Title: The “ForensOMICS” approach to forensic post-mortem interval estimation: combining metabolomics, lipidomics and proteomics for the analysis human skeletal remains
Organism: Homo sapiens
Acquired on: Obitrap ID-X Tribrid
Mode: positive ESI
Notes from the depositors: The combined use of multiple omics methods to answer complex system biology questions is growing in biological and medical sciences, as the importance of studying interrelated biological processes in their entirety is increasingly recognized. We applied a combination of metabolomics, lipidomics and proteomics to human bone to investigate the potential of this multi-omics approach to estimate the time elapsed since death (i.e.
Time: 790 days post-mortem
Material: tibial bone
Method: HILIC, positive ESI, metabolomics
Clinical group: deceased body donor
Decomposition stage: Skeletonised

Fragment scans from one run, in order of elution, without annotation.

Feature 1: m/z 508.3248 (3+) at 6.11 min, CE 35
133.0853: 100%, 138.1856: 15%, 141.8539: 19%, 147.3458: 25%, 147.3549: 32%, 147.3646: 33%, 147.3732: 21%, 147.3822: 17%, 155.6525: 16%, 173.4595: 43%,
177.1117: 26%, 184.3952: 17%, 199.1247: 24%, 221.1381: 55%, 411.8568: 23%, 474.4785: 23%, 491.4302: 94%, 984.8457: 27%, 1429.2286: 22%

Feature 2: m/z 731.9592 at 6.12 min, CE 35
87.0442: 21%, 89.0599: 100%, 95.8857: 9%, 96.0117: 11%, 133.0864: 55%, 147.8790: 10%, 163.1810: 10%, 177.1129: 27%, 202.0708: 10%, 412.8042: 11%,
508.5477: 12%

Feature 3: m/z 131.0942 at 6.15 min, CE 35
60.0554: 6%, 70.0648: 41%, 71.0682: 100%, 72.0522: 11%, 113.0899: 7%

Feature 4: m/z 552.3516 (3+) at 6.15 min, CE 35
137.4930: 21%, 147.3404: 42%, 147.3479: 25%, 147.3582: 48%, 147.3669: 39%, 147.3757: 30%, 149.9362: 21%, 157.6162: 22%, 158.6729: 18%, 162.6006: 21%,
168.2279: 19%, 173.4553: 29%, 173.4623: 37%, 177.1116: 75%, 199.1247: 44%, 221.1373: 59%, 236.8297: 22%, 259.0811: 30%, 283.1744: 35%, 300.5893: 24%,
348.8515: 25%, 452.1663: 25%, 480.1498: 30%, 513.2431: 26%, 535.4553: 100%, 687.8052: 30%, 762.1315: 32%, 828.0367: 26%, 887.2999: 29%, 1026.2299: 29%,
1047.3530: 28%, 1112.9419: 33%, 1187.6018: 31%

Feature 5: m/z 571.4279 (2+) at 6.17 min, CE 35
120.4944: 14%, 121.4409: 12%, 125.1587: 14%, 129.4591: 16%, 129.4779: 16%, 130.0967: 18%, 133.0853: 100%, 136.2511: 16%, 150.8165: 14%, 165.0741: 18%,
167.1644: 19%, 173.4603: 68%, 177.1115: 36%, 178.1152: 20%, 180.6672: 17%, 207.6373: 23%, 221.1375: 32%, 231.9855: 20%, 242.9335: 25%, 284.3215: 20%,
368.2056: 22%, 368.7936: 21%, 397.3144: 20%, 456.2084: 35%, 543.4536: 23%, 563.4146: 21%, 645.2500: 23%, 661.9975: 22%, 697.3126: 20%, 841.0798: 20%

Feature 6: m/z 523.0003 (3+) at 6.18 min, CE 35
133.0854: 70%, 136.8902: 12%, 141.5573: 15%, 145.0966: 16%, 169.2560: 17%, 173.4613: 100%, 177.1117: 41%, 186.9680: 20%, 199.1244: 26%, 221.1382: 35%,
223.9456: 17%, 244.0484: 16%, 257.8473: 16%, 302.9729: 18%, 441.7623: 18%, 981.6207: 20%, 1074.5892: 22%, 1120.7247: 19%

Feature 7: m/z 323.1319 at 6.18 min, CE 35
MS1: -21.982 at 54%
59.9127: 14%, 66.0463: 17%, 199.0125: 14%, 266.1255: 16%, 323.1318: 100%

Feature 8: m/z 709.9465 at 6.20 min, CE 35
87.0441: 25%, 89.0599: 100%, 97.9083: 10%, 102.0680: 12%, 103.0310: 12%, 108.9626: 11%, 133.0864: 62%, 177.1130: 41%, 221.1396: 15%, 382.6935: 11%,
444.3500: 13%, 576.8818: 12%

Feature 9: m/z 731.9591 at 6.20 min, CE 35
87.0442: 23%, 89.0599: 100%, 117.0911: 11%, 133.0864: 71%, 177.1123: 24%, 199.1256: 12%, 230.7684: 11%, 269.8644: 11%, 279.7484: 11%, 703.4131: 12%

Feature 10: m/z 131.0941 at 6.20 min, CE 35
60.0554: 5%, 70.0648: 44%, 71.0682: 100%, 72.0522: 9%, 113.0899: 7%

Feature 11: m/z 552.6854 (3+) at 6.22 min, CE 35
136.3574: 23%, 137.6953: 25%, 140.3323: 28%, 147.3483: 44%, 147.3568: 68%, 147.3654: 33%, 147.3842: 43%, 150.6933: 27%, 159.4291: 29%, 173.4615: 49%,
174.3795: 26%, 177.1116: 100%, 184.2381: 29%, 199.1251: 44%, 221.1375: 80%, 228.2565: 33%, 325.6699: 32%, 341.8814: 36%, 444.3063: 35%, 535.4536: 61%,
571.9240: 36%, 637.9116: 39%, 899.9129: 34%, 1325.7427: 37%, 1462.7180: 46%

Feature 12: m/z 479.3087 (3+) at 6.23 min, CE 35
129.4174: 22%, 130.6472: 22%, 133.0853: 72%, 134.3383: 26%, 134.7173: 25%, 147.4924: 23%, 152.5590: 25%, 169.6872: 24%, 169.7814: 23%, 173.4615: 100%,
177.1110: 64%, 178.9167: 28%, 180.7378: 22%, 211.7200: 25%, 212.9844: 27%, 294.7647: 32%, 331.6715: 34%, 765.8134: 37%

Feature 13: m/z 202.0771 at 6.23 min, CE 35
56.0288: 3%, 75.0147: 5%, 86.0962: 3%, 102.0908: 4%, 109.1234: 3%, 143.9705: 3%, 151.1580: 4%, 202.0771: 100%

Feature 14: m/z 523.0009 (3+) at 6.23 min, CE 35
133.0853: 82%, 134.9907: 10%, 144.2022: 13%, 149.6932: 11%, 173.4588: 100%, 177.1115: 36%, 192.4384: 13%, 210.4373: 13%, 221.1377: 38%, 338.3752: 14%,
472.7400: 15%, 483.3151: 14%, 723.4594: 14%, 764.5735: 17%, 837.1961: 15%, 838.7856: 16%, 1315.7225: 19%

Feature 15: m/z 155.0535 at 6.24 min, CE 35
50.9767: 71%, 129.0110: 82%, 131.9475: 74%, 138.1140: 82%, 155.0529: 100%

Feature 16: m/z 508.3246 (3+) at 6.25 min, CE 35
133.0854: 100%, 152.0543: 18%, 164.5018: 17%, 173.4548: 72%, 173.4643: 88%, 177.1115: 48%, 181.1912: 16%, 212.3476: 20%, 223.2846: 18%, 239.1481: 27%,
296.5142: 20%, 305.0905: 18%, 305.2745: 20%, 313.1874: 18%, 319.3032: 18%, 326.2032: 19%, 367.2480: 22%, 378.1285: 20%, 388.5457: 22%, 393.2735: 25%,
395.6961: 19%, 491.4302: 73%, 612.0065: 23%, 616.0577: 19%, 976.3499: 23%, 1129.1987: 27%

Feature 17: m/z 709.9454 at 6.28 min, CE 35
87.0441: 20%, 89.0599: 100%, 103.9529: 7%, 117.0915: 11%, 133.0864: 64%, 162.8605: 8%, 177.1124: 16%, 199.1257: 13%, 221.1389: 15%, 238.9616: 7%,
244.2406: 9%, 251.0240: 8%, 286.2962: 9%, 385.6570: 7%, 440.2122: 10%, 496.2701: 12%

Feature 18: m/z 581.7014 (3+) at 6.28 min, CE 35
173.4608: 100%, 177.1117: 20%, 193.8329: 8%, 196.1078: 8%, 199.1248: 11%, 221.1378: 18%, 226.5961: 9%, 235.5746: 8%, 261.4887: 11%, 302.0163: 9%,
549.7546: 9%, 897.5151: 9%, 938.6108: 10%, 1094.1910: 10%, 1228.6514: 9%

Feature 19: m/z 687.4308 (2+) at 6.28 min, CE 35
130.4131: 9%, 133.0854: 100%, 147.3416: 15%, 147.3513: 18%, 147.3613: 19%, 147.3698: 18%, 147.3788: 11%, 147.4387: 9%, 173.4541: 12%, 173.4620: 24%,
177.1116: 39%, 199.1248: 17%, 209.1553: 9%, 221.1377: 33%, 235.8096: 11%, 448.9088: 12%, 567.4358: 12%, 645.6219: 11%, 729.6815: 11%, 1153.6521: 13%

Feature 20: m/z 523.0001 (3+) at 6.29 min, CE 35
133.0855: 100%, 136.0382: 12%, 151.2440: 14%, 166.4578: 16%, 173.4546: 45%, 173.4641: 56%, 177.1115: 44%, 186.0693: 15%, 199.1247: 20%, 203.5857: 15%,
218.5507: 17%, 221.1375: 33%, 243.1513: 22%, 250.2950: 18%, 271.7716: 16%, 435.3929: 18%, 505.2769: 21%, 506.7596: 21%, 674.5295: 20%, 702.6981: 18%,
1276.5262: 20%, 1518.8683: 23%

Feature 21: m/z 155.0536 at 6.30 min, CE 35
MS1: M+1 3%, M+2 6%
70.8946: 50%, 73.0758: 70%, 77.0972: 53%, 82.1125: 46%, 101.8767: 50%, 124.1610: 48%, 155.0534: 100%

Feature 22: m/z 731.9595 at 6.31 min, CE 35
87.0442: 28%, 89.0568: 19%, 89.0600: 100%, 133.0864: 66%, 177.1130: 31%, 199.1258: 14%, 221.1394: 25%, 340.8382: 9%, 528.9135: 10%, 550.4376: 10%,
638.1526: 10%

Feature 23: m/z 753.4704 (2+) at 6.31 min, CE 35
133.0854: 46%, 147.6985: 7%, 163.3702: 7%, 173.4581: 100%, 177.1114: 29%, 184.5039: 6%, 198.2308: 8%, 199.2095: 7%, 272.8860: 8%, 316.6534: 8%,
397.6907: 7%, 510.3085: 7%, 510.8333: 10%, 724.8060: 8%, 753.4728: 12%, 774.2238: 8%, 815.1700: 8%, 971.7409: 8%

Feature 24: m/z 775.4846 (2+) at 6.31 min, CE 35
133.0854: 100%, 134.6144: 11%, 134.7025: 12%, 142.6087: 14%, 147.3324: 16%, 147.3419: 14%, 147.3519: 28%, 147.3612: 28%, 147.3696: 17%, 147.3809: 15%,
155.9666: 13%, 173.4609: 34%, 177.1120: 30%, 181.2123: 14%, 190.2041: 13%, 206.8999: 15%, 214.9532: 14%, 221.1371: 21%, 235.1116: 16%, 238.1635: 16%,
559.8894: 19%, 638.8882: 19%, 867.0159: 17%

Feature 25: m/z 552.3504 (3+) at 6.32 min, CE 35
136.6024: 12%, 142.0834: 13%, 146.9617: 13%, 148.9290: 12%, 153.6729: 13%, 173.4555: 100%, 173.4651: 66%, 177.1114: 52%, 183.5525: 14%, 199.1250: 40%,
221.1379: 40%, 232.3270: 14%, 251.6638: 14%, 283.1754: 26%, 287.5334: 17%, 295.7781: 18%, 535.4557: 69%, 635.4696: 20%, 740.4647: 17%, 935.1456: 19%,
1083.7024: 18%

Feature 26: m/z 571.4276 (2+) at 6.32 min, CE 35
117.0902: 16%, 133.0853: 100%, 134.0885: 25%, 143.4209: 16%, 147.3360: 27%, 147.3455: 31%, 147.3548: 42%, 147.3646: 39%, 147.3741: 28%, 147.3838: 20%,
147.6696: 16%, 153.4741: 18%, 173.4576: 35%, 177.1114: 63%, 178.3410: 22%, 192.7367: 19%, 210.5500: 22%, 226.4016: 20%, 260.6676: 22%, 427.4962: 24%,
428.7647: 31%, 445.6449: 24%, 455.5880: 23%, 457.9545: 20%, 563.4181: 32%, 1133.0923: 22%

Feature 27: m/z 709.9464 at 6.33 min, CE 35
87.0443: 32%, 89.0600: 100%, 133.0864: 71%, 177.1128: 22%, 185.9794: 9%, 199.1259: 14%, 203.9006: 9%, 221.1390: 20%, 229.7481: 9%, 353.3753: 9%,
496.2742: 19%, 554.4454: 11%, 608.3964: 12%, 646.6476: 11%, 664.4605: 22%

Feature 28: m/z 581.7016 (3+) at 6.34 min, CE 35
150.6734: 10%, 173.4535: 20%, 173.4626: 100%, 177.1116: 38%, 194.8527: 11%, 199.1249: 15%, 200.4641: 11%, 221.1375: 31%, 229.6511: 15%, 284.2987: 11%,
312.5632: 11%, 378.2486: 11%, 457.8615: 13%, 1293.8469: 15%, 1351.2981: 13%

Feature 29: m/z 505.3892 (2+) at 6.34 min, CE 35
104.8209: 15%, 104.9305: 16%, 108.3068: 19%, 111.0412: 18%, 114.1437: 20%, 117.2819: 19%, 119.1469: 18%, 122.6222: 23%, 131.4912: 20%, 133.0854: 100%,
147.3325: 21%, 147.3422: 36%, 147.3506: 38%, 147.3606: 59%, 147.3695: 26%, 147.3795: 34%, 153.0293: 25%, 158.5363: 26%, 160.3461: 23%, 173.4546: 33%,
173.4625: 55%, 176.2173: 25%, 177.1115: 60%, 191.9895: 27%, 199.1245: 54%, 202.9294: 27%, 218.0117: 26%, 221.1375: 42%, 224.4295: 28%, 251.9539: 27%,
290.3971: 33%, 362.2206: 44%, 380.0830: 37%, 411.7017: 38%, 526.5792: 32%, 923.1671: 32%

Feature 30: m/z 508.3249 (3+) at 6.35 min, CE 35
133.0854: 100%, 141.0773: 11%, 173.4559: 77%, 173.4654: 34%, 177.1115: 59%, 177.9704: 12%, 184.5752: 11%, 214.7062: 13%, 221.1381: 21%, 243.1508: 25%,
264.0010: 12%, 358.2766: 15%, 388.5555: 13%, 491.4305: 47%, 1004.6013: 14%, 1309.2749: 15%

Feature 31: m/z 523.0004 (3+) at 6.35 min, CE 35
133.0854: 80%, 138.0922: 12%, 155.0987: 21%, 160.8281: 13%, 173.4556: 100%, 173.4650: 67%, 175.0961: 14%, 177.1116: 67%, 185.1281: 17%, 188.6574: 14%,
199.1244: 27%, 204.0887: 13%, 208.1388: 16%, 209.9241: 15%, 221.1378: 33%, 267.5222: 16%, 313.7676: 15%, 317.0067: 16%, 409.1223: 19%, 585.2431: 16%,
617.5888: 16%, 641.0677: 16%, 1483.5758: 17%

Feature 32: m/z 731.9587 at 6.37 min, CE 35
87.0442: 36%, 88.0116: 9%, 89.0600: 100%, 133.0864: 65%, 177.1126: 16%, 340.9464: 10%, 570.5591: 11%

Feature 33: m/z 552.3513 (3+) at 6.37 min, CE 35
136.4884: 8%, 153.5636: 8%, 159.0278: 8%, 168.6798: 8%, 173.4607: 100%, 177.1121: 27%, 182.2117: 9%, 199.1246: 11%, 221.1376: 34%, 226.1621: 9%,
243.1516: 11%, 257.5373: 11%, 283.1743: 24%, 380.2842: 12%, 416.8328: 12%, 503.6834: 10%, 535.4562: 32%, 1001.2075: 11%, 1445.9893: 12%

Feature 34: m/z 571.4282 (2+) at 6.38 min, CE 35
108.5251: 5%, 109.6569: 6%, 109.8209: 5%, 115.0360: 5%, 116.7633: 5%, 120.4081: 5%, 120.4145: 6%, 123.7899: 6%, 130.5550: 6%, 133.0853: 36%,
134.0889: 9%, 136.0385: 6%, 142.8485: 6%, 144.7815: 7%, 173.4578: 100%, 177.1117: 23%, 241.8330: 8%, 253.2877: 7%, 306.3557: 7%, 316.2865: 8%,
417.6047: 8%, 428.7625: 10%, 432.7504: 9%, 445.2053: 9%, 664.3948: 9%, 1039.8954: 9%, 1068.3064: 10%

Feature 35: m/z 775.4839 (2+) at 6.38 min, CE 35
133.0853: 68%, 135.0280: 10%, 163.6529: 10%, 173.4544: 65%, 173.4639: 100%, 177.1115: 40%, 221.1376: 25%, 286.1057: 14%, 321.3997: 13%, 620.2667: 12%,
903.2113: 13%, 1087.5350: 17%, 1137.0576: 14%, 1214.9094: 16%

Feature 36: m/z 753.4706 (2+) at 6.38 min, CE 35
133.0854: 100%, 135.9903: 12%, 147.3403: 23%, 147.3500: 19%, 147.3589: 29%, 147.3682: 20%, 147.3766: 14%, 147.3858: 14%, 152.1260: 11%, 153.1274: 10%,
162.8607: 12%, 173.4572: 31%, 173.4648: 14%, 177.1113: 58%, 188.3475: 12%, 191.7569: 15%, 199.1237: 15%, 211.3749: 15%, 221.1380: 18%, 226.8638: 17%,
282.2132: 13%, 881.4538: 18%, 991.1964: 17%

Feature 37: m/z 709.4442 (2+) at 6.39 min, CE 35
129.3354: 8%, 133.0854: 64%, 139.3804: 7%, 144.8471: 7%, 146.9899: 8%, 157.6640: 9%, 161.6090: 7%, 161.6311: 8%, 173.4521: 15%, 173.4616: 100%,
174.4053: 8%, 177.1115: 31%, 215.7746: 9%, 221.1377: 24%, 241.6290: 8%, 243.1501: 12%, 283.1739: 13%, 340.7503: 9%, 354.2173: 9%, 362.1176: 9%,
367.1982: 9%, 490.6579: 9%, 608.3935: 11%, 664.4549: 23%, 707.3517: 11%, 960.5914: 15%, 1136.6958: 12%, 1164.6929: 11%, 1216.0576: 10%

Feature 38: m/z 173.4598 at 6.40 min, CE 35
70.0519: 84%, 70.0648: 100%, 79.8806: 89%, 88.0266: 87%, 136.0648: 94%

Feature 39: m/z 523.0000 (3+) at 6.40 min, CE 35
133.0854: 99%, 149.7600: 9%, 162.9810: 8%, 173.4596: 100%, 177.1116: 42%, 187.5893: 9%, 199.1246: 12%, 221.1378: 33%, 227.9824: 9%, 229.8361: 10%,
235.9230: 11%, 243.1506: 20%, 249.9957: 9%, 265.1650: 10%, 267.7843: 11%, 268.4666: 10%, 283.1746: 14%, 320.7164: 11%, 327.1994: 10%, 329.2767: 11%,
386.5607: 12%, 409.7131: 11%, 500.1149: 11%, 502.4833: 10%, 521.2242: 11%, 1040.5463: 13%

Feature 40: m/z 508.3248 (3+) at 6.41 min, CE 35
131.0700: 9%, 133.0855: 80%, 142.2236: 7%, 173.4588: 100%, 177.1115: 36%, 199.1247: 12%, 221.1381: 33%, 223.1829: 9%, 233.7399: 9%, 275.9509: 9%,
296.1131: 11%, 330.8579: 8%, 363.9861: 9%, 491.4298: 31%, 679.4171: 10%, 689.1980: 9%, 1091.6586: 12%
